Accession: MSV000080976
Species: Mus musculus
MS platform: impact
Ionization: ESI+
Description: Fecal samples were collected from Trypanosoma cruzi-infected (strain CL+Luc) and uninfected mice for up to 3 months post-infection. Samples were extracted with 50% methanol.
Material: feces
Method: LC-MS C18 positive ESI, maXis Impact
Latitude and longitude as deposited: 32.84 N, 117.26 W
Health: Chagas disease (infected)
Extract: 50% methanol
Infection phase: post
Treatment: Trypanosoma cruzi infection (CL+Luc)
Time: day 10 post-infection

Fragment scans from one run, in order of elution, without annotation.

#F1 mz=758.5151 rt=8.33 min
mzs = np.array([729.9899, 711.4700, 681.4050, 623.3641, 603.4100, 591.4536, 563.3726, 507.2783, 503.3200, 447.2969, 391.1965, 389.2469, 371.2350, 333.1544, 331.2130, 291.2216, 255.1595, 235.1199, 233.1780, 186.1258, 175.1337, 157.1251, 157.1069, 147.0655, 137.1110, 133.0892, 117.0940, 115.0781, 108.0900, 103.0784, 103.0428, 99.0837, 87.0475])
intensities = np.array([21, 13, 22, 24, 18, 16, 12, 21, 14, 22, 24, 17, 13, 23, 24, 16, 15, 23, 32, 16, 74, 28, 26, 13, 17, 16, 100, 27, 52, 13, 17, 19, 44])

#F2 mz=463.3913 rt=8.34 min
mzs = np.array([428.3627, 427.3564, 399.3242, 359.2991, 345.2851, 299.0623, 289.2194, 275.2054, 233.1564, 231.1412, 219.1409, 205.1242, 203.1430, 203.1086, 201.1293, 191.1082, 189.1266, 189.0951, 185.1350, 179.1080, 177.0937, 175.1145, 166.0977, 165.0933, 163.1145, 161.0986, 150.1026, 149.0983, 139.0789, 137.0996, 119.0887, 109.1036, 97.1051, 83.0898, 81.0753])
intensities = np.array([8, 20, 2, 2, 3, 3, 4, 3, 2, 7, 8, 20, 3, 8, 2, 12, 4, 3, 2, 3, 15, 4, 14, 100, 5, 2, 2, 11, 3, 3, 3, 4, 5, 3, 3])

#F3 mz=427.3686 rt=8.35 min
mzs = np.array([233.1564, 231.1380, 219.1436, 206.1321, 205.1249, 204.1121, 203.1090, 191.1104, 189.0953, 177.0943, 175.1181, 166.0966, 165.0935, 163.1162, 151.0777, 149.0991, 135.0853, 109.1066, 81.0747])
intensities = np.array([3, 6, 9, 3, 12, 4, 10, 14, 4, 13, 4, 10, 100, 8, 5, 9, 6, 8, 5])

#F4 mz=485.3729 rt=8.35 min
mzs = np.array([483.3819])
intensities = np.array([100])

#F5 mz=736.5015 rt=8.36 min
mzs = np.array([707.9782, 707.4785, 699.4783, 679.4543, 637.3743, 621.4183, 579.3383, 525.3519, 521.2958, 505.3335, 495.3227, 467.3073, 463.2511, 447.2927, 438.2832, 409.2693, 405.2140, 389.2505, 380.2466, 331.2125, 313.2006, 255.1577, 233.1775, 186.1276, 175.1349, 158.1275, 157.1248, 157.1077, 137.1102, 117.0951, 115.0785, 108.0897, 103.0406, 99.0838, 87.0492, 81.0357])
intensities = np.array([14, 29, 20, 16, 17, 15, 18, 21, 24, 31, 13, 19, 17, 30, 17, 33, 17, 20, 23, 29, 17, 14, 43, 31, 99, 17, 35, 28, 23, 100, 29, 51, 25, 30, 23, 16])

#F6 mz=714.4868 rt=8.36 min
mzs = np.array([712.4604, 710.4361, 709.4439, 685.9628, 685.4637, 651.4000, 593.3470, 535.3047, 505.3426, 477.2640, 447.3055, 419.2225, 389.2517, 361.1945, 331.2100, 313.2020, 306.2828, 234.1762, 233.1756, 205.1114, 186.1273, 175.1346, 166.1334, 157.1257, 137.1113, 133.0884, 117.0941, 115.0786, 108.0895, 103.0421, 99.0848, 87.0458])
intensities = np.array([10, 10, 17, 14, 18, 22, 25, 16, 12, 14, 14, 13, 22, 11, 15, 11, 20, 12, 24, 12, 21, 44, 14, 30, 31, 13, 100, 27, 42, 29, 30, 36])

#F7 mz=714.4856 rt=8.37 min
mzs = np.array([709.4338, 685.9683, 685.4653, 652.4074, 651.3961, 593.3430, 563.3719, 535.3107, 505.3317, 477.2646, 447.2951, 429.2822, 419.2262, 389.2565, 361.1874, 306.2826, 291.2214, 255.1578, 233.1780, 205.1103, 186.1261, 175.1351, 166.1315, 159.1409, 157.1092, 137.1106, 131.0715, 118.0963, 117.0951, 115.0783, 108.0903, 103.0417, 99.0858, 87.0479, 81.0365])
intensities = np.array([25, 14, 23, 20, 28, 17, 13, 18, 15, 28, 20, 15, 21, 25, 19, 28, 16, 12, 43, 19, 23, 50, 22, 11, 15, 28, 15, 19, 100, 24, 45, 18, 35, 27, 13])

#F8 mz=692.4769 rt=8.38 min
mzs = np.array([689.4412, 665.3992, 663.9414, 663.4529, 563.3753, 549.3250, 492.2909, 491.2813, 447.2910, 434.2514, 433.2428, 389.2616, 375.2081, 317.1610, 309.2274, 233.1783, 215.1404, 186.1241, 175.1365, 159.1409, 157.1257, 137.1102, 118.0975, 117.0942, 115.0775, 108.0892, 103.0413, 101.0987, 99.0848, 87.0482])
intensities = np.array([15, 11, 19, 27, 12, 16, 14, 17, 19, 11, 14, 21, 11, 24, 11, 29, 11, 12, 100, 12, 57, 29, 15, 98, 41, 82, 36, 14, 44, 56])

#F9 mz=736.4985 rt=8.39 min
mzs = np.array([707.4787, 695.4121, 679.4637, 621.4230, 579.3383, 563.3748, 554.3763, 525.8521, 521.2975, 506.3351, 505.3326, 496.8338, 467.3113, 447.2961, 438.3000, 433.2437, 429.2756, 409.2670, 390.2563, 389.2509, 377.2177, 331.2024, 313.1966, 233.1794, 186.1265, 175.1354, 157.1257, 157.1070, 137.1104, 133.0863, 117.0946, 115.0768, 108.0907, 103.0414, 99.0838, 87.0483])
intensities = np.array([18, 22, 30, 18, 18, 19, 26, 19, 16, 15, 31, 23, 34, 27, 23, 14, 17, 36, 16, 33, 14, 16, 18, 32, 22, 90, 53, 32, 26, 16, 100, 27, 29, 16, 55, 26])

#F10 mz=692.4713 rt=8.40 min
mzs = np.array([665.4106, 663.9596, 663.4540, 635.0958, 634.7525, 607.3596, 549.3293, 505.3360, 491.2786, 447.2901, 433.2414, 389.2485, 375.2016, 371.2433, 331.2083, 313.2028, 233.1755, 175.1379, 157.1249, 137.1108, 117.0947, 115.0777, 108.0878, 103.0414, 99.0843, 87.0472])
intensities = np.array([36, 33, 39, 15, 19, 26, 20, 16, 26, 29, 47, 22, 40, 15, 17, 28, 30, 100, 73, 41, 93, 27, 53, 17, 48, 63])

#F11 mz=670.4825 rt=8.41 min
mzs = np.array([668.7540, 616.0748, 615.7405, 615.4032, 447.2938, 309.2261, 273.2045, 233.1753, 175.1345, 161.0833, 158.1265, 157.1255, 137.1101, 133.0911, 117.0946, 115.0785, 108.0890, 99.0831, 87.0474, 79.0684])
intensities = np.array([13, 14, 15, 19, 11, 14, 12, 29, 50, 11, 14, 50, 27, 18, 100, 55, 58, 29, 90, 12])

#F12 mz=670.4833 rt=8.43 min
mzs = np.array([668.4788, 667.5005, 667.4423, 641.9309, 641.4330, 469.2472, 390.2553, 313.1593, 254.1832, 233.1780, 175.1359, 157.1246, 137.1099, 133.0908, 117.0955, 117.0616, 115.0798, 108.0888, 103.0419, 99.0844, 87.0481])
intensities = np.array([13, 27, 14, 15, 30, 17, 16, 15, 14, 29, 59, 38, 21, 13, 100, 18, 23, 42, 17, 22, 23])

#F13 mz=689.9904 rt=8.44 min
mzs = np.array([687.4901, 687.4060, 686.9689, 686.4720, 635.0936, 630.4218, 630.0776, 491.2906, 447.2497, 433.2425, 375.2008, 360.2141, 226.0368, 215.1646, 184.0263, 175.1307, 157.1254, 133.0893, 117.0943, 115.0764, 108.0900, 103.0439, 99.0848, 89.0649, 87.0479])
intensities = np.array([23, 19, 45, 100, 22, 19, 32, 24, 17, 17, 19, 19, 36, 18, 23, 39, 28, 20, 96, 24, 28, 18, 22, 25, 28])

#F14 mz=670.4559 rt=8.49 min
mzs = np.array([642.9440, 642.4391, 641.9327, 641.4331, 623.3965, 621.4171, 621.3826, 611.0719, 610.7397, 610.4103, 610.0729, 593.3664, 505.3090, 447.2620, 390.2159, 389.2490, 389.2155, 371.2400, 331.2141, 313.2002, 291.2185, 233.1723, 186.1287, 175.1351, 157.1263, 157.1068, 117.0938, 117.0558, 115.0794, 99.0835, 87.0478, 81.0334])
intensities = np.array([23, 19, 65, 100, 20, 22, 22, 18, 22, 35, 41, 18, 34, 32, 19, 48, 60, 23, 23, 23, 30, 29, 23, 77, 39, 23, 86, 21, 29, 31, 40, 26])

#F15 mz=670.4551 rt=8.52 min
mzs = np.array([642.4323, 641.9400, 641.4296, 621.4001, 610.7396, 610.4077, 610.0786, 593.3900, 448.2596, 447.2867, 447.2552, 389.2097, 371.2351, 313.2007, 262.8344, 233.1773, 175.1354, 117.0944, 117.0583, 99.0841, 87.0472])
intensities = np.array([43, 53, 100, 25, 46, 91, 52, 30, 26, 38, 26, 27, 22, 21, 21, 30, 54, 85, 45, 30, 24])

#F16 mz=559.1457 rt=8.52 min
mzs = np.array([557.6373, 557.3639, 556.6963, 447.2925, 389.2521, 358.0693, 357.0682, 356.0723, 355.0740, 301.0629, 300.0664, 299.0638, 287.0078, 286.0151, 285.0127, 282.0494, 268.9945, 227.0455, 226.0435, 225.0602, 224.0625, 223.0683, 175.1335, 133.0908, 117.0943])
intensities = np.array([4, 100, 4, 7, 5, 8, 20, 8, 5, 13, 5, 7, 11, 5, 10, 5, 5, 8, 4, 12, 5, 9, 5, 6, 4])

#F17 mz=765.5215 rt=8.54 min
mzs = np.array([763.5740, 763.5210, 753.4697, 736.5004, 695.4146, 637.3766, 579.3407, 521.2878, 505.3405, 447.2908, 405.2170, 390.2556, 389.2530, 381.1714, 347.1688, 331.2108, 313.1992, 273.1942, 233.1787, 215.1552, 186.1263, 177.1162, 175.1352, 166.1297, 157.1055, 147.0710, 137.1093, 133.0867, 117.0948, 115.0788, 108.0890, 103.0422, 101.0630, 99.0840, 97.0681, 87.0485])
intensities = np.array([19, 17, 27, 14, 28, 19, 19, 15, 39, 26, 28, 15, 34, 15, 15, 16, 15, 14, 54, 16, 20, 16, 99, 15, 44, 15, 30, 22, 100, 46, 89, 49, 18, 32, 16, 36])

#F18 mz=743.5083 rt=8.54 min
mzs = np.array([737.4993, 714.4775, 709.4376, 683.7863, 652.3972, 651.3808, 593.3556, 506.3467, 505.3327, 496.3316, 477.2650, 467.3066, 447.2891, 419.2252, 409.7756, 389.2498, 371.2420, 361.1845, 331.2112, 313.1992, 291.2202, 233.1758, 186.1258, 175.1355, 163.0998, 157.1252, 157.1067, 137.1102, 117.0945, 115.0782, 108.0889, 103.0432, 99.0851, 87.0475])
intensities = np.array([11, 14, 20, 14, 12, 12, 16, 11, 23, 12, 11, 13, 15, 19, 12, 27, 12, 16, 17, 13, 15, 40, 26, 96, 13, 21, 20, 39, 100, 29, 62, 21, 31, 41])

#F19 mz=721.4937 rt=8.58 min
mzs = np.array([719.5236, 719.4808, 718.7905, 718.4786, 718.1240, 717.9843, 692.9895, 692.4708, 665.4098, 664.7636, 664.4387, 607.3654, 549.3271, 491.2862, 447.2939, 433.2426, 389.2527, 375.2052, 371.2394, 367.2700, 331.2138, 313.2001, 291.2175, 233.1777, 186.1260, 179.0998, 175.1355, 158.1273, 157.1227, 137.1101, 117.0943, 115.0779, 108.0909, 103.0412, 99.0849, 87.0476])
intensities = np.array([19, 20, 14, 47, 15, 18, 13, 22, 21, 15, 14, 18, 25, 32, 32, 22, 12, 12, 18, 12, 10, 17, 26, 35, 11, 12, 60, 11, 40, 24, 100, 43, 52, 20, 39, 63])

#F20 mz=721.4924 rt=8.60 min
mzs = np.array([719.4871, 718.4643, 718.2390, 718.1244, 692.9708, 692.4688, 665.4049, 664.7661, 659.7766, 607.3701, 549.3240, 505.3383, 491.2816, 447.2917, 433.2361, 389.2512, 375.2031, 313.2015, 255.1554, 233.1758, 219.1279, 206.1437, 186.1244, 175.1355, 166.1313, 161.0839, 159.1434, 157.1248, 133.0888, 117.0940, 115.0787, 108.0891, 103.0419, 99.0853, 89.0643, 87.0481])
intensities = np.array([12, 17, 12, 19, 17, 15, 22, 24, 14, 25, 28, 12, 21, 15, 20, 32, 29, 15, 17, 44, 12, 12, 36, 100, 15, 23, 20, 35, 13, 97, 27, 31, 15, 23, 13, 31])

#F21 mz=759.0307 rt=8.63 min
mzs = np.array([757.4837, 756.9979, 756.7926, 739.4865, 698.4580, 698.1154, 623.4003, 563.3741, 447.2917, 390.2570, 389.2525, 371.2413, 313.1996, 233.1744, 177.1124, 175.1354, 157.1232, 133.0903, 117.0941, 115.0771, 108.0895, 99.0831, 87.0480])
intensities = np.array([67, 17, 21, 27, 17, 22, 31, 29, 36, 27, 44, 17, 21, 43, 26, 43, 25, 20, 100, 29, 47, 19, 37])

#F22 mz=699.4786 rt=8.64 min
mzs = np.array([697.7530, 697.4239, 697.0909, 696.2272, 671.4559, 670.9626, 670.4641, 644.4342, 644.1093, 640.0972, 639.7594, 639.4283, 621.3973, 563.3461, 527.3426, 505.2987, 447.2699, 445.2779, 389.2567, 389.2183, 331.2025, 319.1720, 233.1761, 186.1278, 175.1361, 157.1232, 144.0779, 137.1103, 133.0879, 117.0934, 117.0605, 115.0793, 108.0911, 103.0411, 99.0826, 87.0477])
intensities = np.array([24, 36, 27, 28, 19, 28, 72, 25, 20, 26, 38, 48, 31, 29, 20, 40, 35, 21, 38, 33, 23, 19, 33, 31, 72, 38, 17, 27, 28, 100, 19, 44, 29, 21, 37, 29])

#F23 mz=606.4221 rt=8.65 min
mzs = np.array([604.4054, 604.3553, 604.0598, 603.4186, 585.3584, 551.3865, 539.2995, 506.3427, 495.2684, 447.2937, 445.2868, 437.2359, 389.2491, 313.2012, 277.2177, 233.1774, 175.1376, 144.0801, 133.0889, 121.1045, 117.0932, 115.0785, 99.0853, 89.0665, 87.0482])
intensities = np.array([35, 58, 47, 79, 47, 58, 33, 43, 34, 68, 33, 74, 96, 74, 28, 56, 67, 42, 30, 32, 97, 100, 28, 39, 32])

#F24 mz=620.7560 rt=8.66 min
mzs = np.array([619.0293, 618.4021, 617.4078, 600.3668, 566.0463, 563.3771, 558.0144, 541.0150, 540.0076, 505.3322, 478.9884, 477.9902, 475.9958, 457.9795, 455.9860, 455.2736, 447.2925, 426.2561, 415.9808, 413.9823, 393.9701, 353.9594, 331.9560, 287.9507, 269.9361, 175.1341, 157.1193, 133.0885, 117.0946, 115.0793, 108.0890, 99.0845, 87.0482])
intensities = np.array([17, 9, 8, 9, 15, 9, 31, 8, 100, 9, 9, 28, 20, 9, 15, 8, 15, 9, 18, 10, 12, 12, 14, 10, 9, 17, 10, 10, 36, 14, 28, 11, 26])

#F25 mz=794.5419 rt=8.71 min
mzs = np.array([792.5123, 792.1835, 791.8448, 791.5104, 753.4623, 737.5137, 695.4201, 637.3686, 579.3662, 563.3737, 505.3325, 463.2466, 447.2941, 405.2095, 389.2510, 347.1692, 331.2137, 313.2005, 244.1671, 233.1772, 215.1456, 186.1256, 175.1359, 166.1286, 157.1250, 157.1057, 147.0681, 137.1093, 133.0909, 117.0944, 115.0795, 108.0880, 103.0430, 101.1004, 99.0843, 87.0469])
intensities = np.array([18, 31, 52, 41, 18, 14, 25, 32, 16, 24, 30, 14, 28, 14, 18, 17, 17, 16, 15, 52, 16, 17, 91, 17, 52, 40, 15, 20, 15, 100, 54, 30, 19, 24, 39, 20])

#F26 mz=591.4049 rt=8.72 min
mzs = np.array([589.3936, 588.8730, 588.3807, 567.3380, 447.2906, 393.2079, 389.2528, 331.1725, 313.2025, 233.1756, 186.1246, 175.1355, 117.0955, 115.0790, 89.0628, 87.0490])
intensities = np.array([100, 44, 84, 47, 47, 52, 83, 43, 64, 57, 47, 79, 86, 69, 46, 49])

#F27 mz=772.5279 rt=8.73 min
mzs = np.array([769.4769, 767.4696, 743.5100, 709.4238, 651.3914, 621.4205, 593.3511, 535.3085, 505.3437, 477.2746, 447.2991, 419.2245, 389.2506, 331.2057, 313.1985, 255.1600, 233.1761, 186.1279, 175.1356, 172.0925, 166.1291, 157.1253, 137.1093, 133.0877, 118.0965, 117.0942, 115.0799, 108.0897, 103.0418, 101.1004, 99.0829, 87.0477])
intensities = np.array([16, 14, 15, 20, 21, 17, 24, 25, 16, 18, 40, 15, 41, 17, 14, 16, 64, 27, 100, 11, 19, 56, 25, 17, 12, 89, 47, 87, 40, 12, 45, 43])

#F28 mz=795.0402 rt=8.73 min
mzs = np.array([792.5289, 792.1892, 791.8527, 791.5176, 737.5032, 695.4263, 679.4500, 637.3809, 621.4169, 563.3702, 506.3491, 505.3363, 447.2944, 389.2499, 347.1688, 313.1972, 291.2172, 244.1680, 233.1765, 206.1465, 195.1496, 175.1342, 166.1303, 159.1419, 157.1261, 157.1051, 137.1107, 133.0915, 118.0968, 117.0928, 115.0796, 108.0895, 103.0434, 99.0852, 87.0481])
intensities = np.array([23, 20, 24, 24, 16, 16, 16, 16, 18, 23, 15, 31, 24, 49, 15, 16, 18, 18, 43, 25, 17, 100, 19, 15, 41, 17, 35, 20, 14, 74, 34, 53, 23, 26, 36])

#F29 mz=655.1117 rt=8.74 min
mzs = np.array([653.3923, 653.0560, 652.4010, 652.0804, 600.7396, 600.4011, 600.0756, 596.0635, 595.7381, 595.4048, 563.3685, 505.3404, 491.3095, 487.3181, 467.3031, 463.2813, 447.2906, 410.2607, 409.2642, 389.2457, 313.2069, 233.1752, 177.1127, 175.1344, 157.1262, 137.1101, 133.0890, 117.0956, 115.0799, 99.0841, 87.0490])
intensities = np.array([58, 59, 30, 25, 25, 46, 55, 32, 79, 73, 50, 23, 21, 26, 21, 23, 30, 24, 31, 40, 26, 43, 31, 73, 44, 21, 63, 100, 34, 38, 53])

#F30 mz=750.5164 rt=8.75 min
mzs = np.array([748.8270, 748.4921, 748.1567, 747.8206, 747.4859, 723.4472, 722.4886, 688.4447, 665.4097, 607.3647, 563.3747, 549.3268, 505.3341, 491.2804, 447.2952, 433.2411, 389.2541, 375.2016, 367.2721, 331.2144, 313.1990, 291.2174, 255.1561, 233.1758, 186.1300, 175.1364, 166.1287, 157.1249, 137.1114, 117.0944, 115.0786, 108.0897, 103.0437, 99.0837, 87.0473, 79.0695])
intensities = np.array([17, 38, 70, 100, 94, 7, 5, 6, 9, 6, 8, 6, 10, 7, 14, 8, 14, 8, 5, 6, 5, 5, 6, 25, 7, 32, 6, 16, 14, 33, 17, 16, 7, 13, 16, 7])

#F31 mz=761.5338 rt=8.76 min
mzs = np.array([760.0169, 759.8519, 759.5156, 759.0012, 758.4896, 757.9869, 721.9784, 710.4358, 709.4276, 702.7988, 652.3981, 651.3945, 594.3561, 593.3507, 536.3171, 535.3132, 478.2744, 477.2724, 447.2960, 419.2256, 362.1851, 361.1848, 233.1779, 205.1089, 177.1211, 175.1369, 159.1421, 157.1253, 147.0670, 117.0946, 115.0804, 108.0897, 103.0418, 99.0836, 87.0489])
intensities = np.array([14, 64, 100, 57, 52, 40, 17, 17, 39, 23, 11, 33, 11, 27, 14, 30, 11, 39, 18, 23, 10, 26, 13, 14, 13, 37, 12, 15, 14, 40, 18, 20, 25, 19, 20])

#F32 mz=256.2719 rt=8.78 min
mzs = np.array([238.2541, 224.2401, 109.1015, 98.1001, 97.1045, 95.0908, 84.0848, 83.0907, 70.0701, 69.0757])
intensities = np.array([90, 18, 17, 25, 17, 17, 100, 31, 38, 24])

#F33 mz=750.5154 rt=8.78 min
mzs = np.array([748.8162, 748.4886, 748.1539, 747.8207, 747.4856, 723.4543, 722.0024, 721.4857, 693.4553, 693.1408, 692.8044, 689.1163, 688.7971, 688.4605, 563.3726, 505.3337, 491.2793, 447.2974, 433.2780, 433.2382, 389.2528, 313.1992, 291.2142, 234.1803, 233.1787, 175.1358, 157.1274, 157.1079, 137.1109, 133.0903, 117.0939, 115.0803, 108.0877, 103.0436, 99.0832, 97.0709])
intensities = np.array([17, 34, 79, 100, 99, 15, 6, 14, 8, 8, 6, 6, 10, 10, 15, 17, 13, 21, 7, 7, 13, 9, 9, 7, 18, 21, 11, 9, 9, 7, 27, 15, 7, 20, 11, 7])

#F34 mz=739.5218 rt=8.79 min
mzs = np.array([737.4977, 736.9942, 736.4898, 723.4534, 679.4542, 665.4076, 621.4205, 583.4033, 563.3793, 554.3745, 549.3252, 525.3486, 505.3336, 496.8339, 496.3310, 491.2856, 467.8167, 467.3102, 447.2946, 438.7922, 438.2896, 433.2397, 409.2696, 389.2526, 380.2512, 371.2384, 351.2289, 313.1974, 186.1259, 175.1345, 157.1258, 157.1066, 117.0945, 103.0414, 99.0849, 87.0482])
intensities = np.array([35, 20, 32, 28, 20, 25, 21, 20, 24, 31, 20, 28, 32, 31, 46, 24, 26, 60, 45, 37, 56, 30, 55, 40, 51, 22, 21, 21, 24, 53, 30, 20, 100, 34, 25, 20])

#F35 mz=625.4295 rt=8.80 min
mzs = np.array([623.4187, 623.0311, 622.4260, 622.0289, 571.0505, 570.7191, 558.0153, 540.0052, 505.3357, 477.9900, 475.9989, 447.2936, 440.2559, 415.9751, 393.9728, 389.2535, 313.2012, 233.1771, 175.1372, 133.0868, 117.0937, 115.0781, 87.0474])
intensities = np.array([3, 27, 3, 100, 2, 4, 6, 10, 4, 4, 3, 2, 2, 3, 2, 2, 2, 3, 2, 2, 5, 3, 3])

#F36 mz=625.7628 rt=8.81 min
mzs = np.array([624.0364, 623.7273, 623.3959, 623.1704, 623.0343, 622.7180, 622.0292, 621.4225, 597.3447, 571.0524, 570.7209, 558.0128, 540.0083, 539.3018, 505.3333, 481.2589, 477.9967, 475.9920, 455.9849, 447.2940, 433.2621, 389.2509, 371.2392, 349.1869, 313.1967, 177.1153, 175.1344, 133.0872, 117.0941, 99.0837, 89.0637, 87.0478])
intensities = np.array([34, 10, 11, 11, 100, 16, 90, 9, 8, 10, 10, 8, 22, 11, 15, 10, 10, 9, 8, 12, 11, 15, 9, 9, 9, 9, 34, 14, 32, 9, 12, 15])

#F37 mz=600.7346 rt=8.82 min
mzs = np.array([597.3901, 582.0460, 581.3169, 563.3714, 505.3356, 463.2896, 447.2904, 421.2103, 407.1931, 389.2526, 363.1608, 331.2125, 175.1356, 157.1064, 151.0863, 133.0884, 117.0942, 115.0791, 108.0890, 99.0835, 89.0615, 87.0474, 81.0356])
intensities = np.array([56, 32, 38, 43, 58, 26, 32, 30, 27, 31, 28, 44, 54, 46, 26, 36, 100, 29, 42, 35, 32, 40, 33])

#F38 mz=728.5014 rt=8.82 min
mzs = np.array([726.7681, 703.7881, 699.9852, 699.4891, 679.4664, 674.1147, 621.4308, 563.3742, 506.3369, 505.3336, 448.2884, 447.2921, 429.2831, 390.2579, 389.2547, 389.2158, 291.2173, 244.1725, 233.1766, 215.1420, 195.1483, 186.1256, 175.1359, 166.1315, 157.1245, 137.1104, 133.0909, 117.0945, 115.0794, 108.0894, 99.0834, 87.0486, 81.0363])
intensities = np.array([12, 18, 16, 15, 27, 13, 18, 27, 20, 43, 12, 42, 15, 17, 29, 15, 22, 12, 49, 12, 11, 32, 89, 41, 54, 36, 11, 100, 36, 87, 40, 46, 20])

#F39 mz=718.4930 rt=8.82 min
mzs = np.array([716.7729, 715.4823, 714.9742, 680.4373, 679.4269, 677.4107, 664.0846, 663.7913, 663.4385, 659.4376, 659.1040, 658.7690, 622.4023, 621.3821, 563.3453, 505.2964, 448.2600, 447.2565, 390.2202, 389.2167, 331.2106, 331.1752, 255.1581, 233.1765, 188.1051, 175.1355, 157.1257, 144.0797, 137.1103, 133.0912, 117.0935, 117.0587, 115.0792, 108.0897, 99.0840, 87.0487])
intensities = np.array([13, 14, 24, 13, 35, 12, 12, 11, 18, 11, 16, 23, 12, 28, 40, 44, 12, 50, 10, 37, 17, 13, 12, 25, 14, 44, 31, 12, 12, 12, 100, 33, 30, 15, 29, 24])

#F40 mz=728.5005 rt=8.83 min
mzs = np.array([704.1306, 699.9826, 699.4792, 680.4445, 679.4544, 673.7900, 651.4310, 621.4127, 564.3757, 563.3741, 505.3352, 447.2913, 447.2618, 445.2789, 429.2839, 389.2512, 389.2204, 331.2050, 313.2016, 255.1591, 233.1771, 215.1482, 197.1163, 195.1502, 186.1248, 175.1368, 166.1327, 157.1257, 137.1118, 133.0885, 117.0941, 115.0780, 108.0905, 99.0863, 87.0470, 81.0342])
intensities = np.array([13, 19, 27, 19, 24, 22, 12, 21, 15, 34, 38, 39, 29, 13, 15, 36, 22, 14, 23, 18, 37, 12, 12, 14, 25, 80, 18, 53, 17, 16, 100, 37, 60, 14, 39, 17])
